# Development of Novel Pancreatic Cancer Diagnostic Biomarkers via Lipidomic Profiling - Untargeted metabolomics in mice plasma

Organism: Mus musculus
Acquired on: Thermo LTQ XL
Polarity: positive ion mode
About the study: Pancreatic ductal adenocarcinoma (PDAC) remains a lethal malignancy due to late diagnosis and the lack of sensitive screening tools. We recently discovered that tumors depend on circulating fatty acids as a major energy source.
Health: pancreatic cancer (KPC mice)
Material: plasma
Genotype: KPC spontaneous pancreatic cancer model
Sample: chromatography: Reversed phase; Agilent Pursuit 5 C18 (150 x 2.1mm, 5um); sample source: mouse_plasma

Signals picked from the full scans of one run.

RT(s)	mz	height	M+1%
556	259.189	1.2e6	-
558	115.374	7.5e5	-
559	259.263	7.5e5	-
560	104.106	8.8e5	-
564	369.350	8.5e5	-
566	259.202	1.1e6	-
566	259.281	8.5e5	-
578	482.951	7.6e5	-
582	259.269	1.1e6	-
583	259.189	1.3e6	-
589	259.281	1.1e6	-
597	259.203	1.3e6	-
603	536.574	4.8e6	37
603	601.546	1.1e6	-
616	494.527	7.4e5	-
624	272.294	6.9e5	-
625	259.189	1.2e6	-
626	171.098	5.0e5	-
629	259.204	1.3e6	-
630	258.278	7.2e6	18
640	383.814	8.0e5	-
650	578.621	6.3e5	-
662	115.014	5.4e5	-
678	115.014	5.8e5	-
696	115.014	6.1e5	-
696	369.350	9.2e5	-
697	719.571	5.9e5	-
705	629.577	1.1e6	-
708	365.301	9.7e5	-
715	393.296	6.9e5	-
718	282.175	4.9e5	-
722	522.558	7.6e5	-
732	83.046	6.1e5	-
746	282.174	5.1e5	-
748	309.202	1.1e6	-
752	83.046	6.9e5	-
758	104.106	5.8e5	-
760	879.738	7.3e5	-
763	282.174	5.0e5	-
763	83.046	5.6e5	-
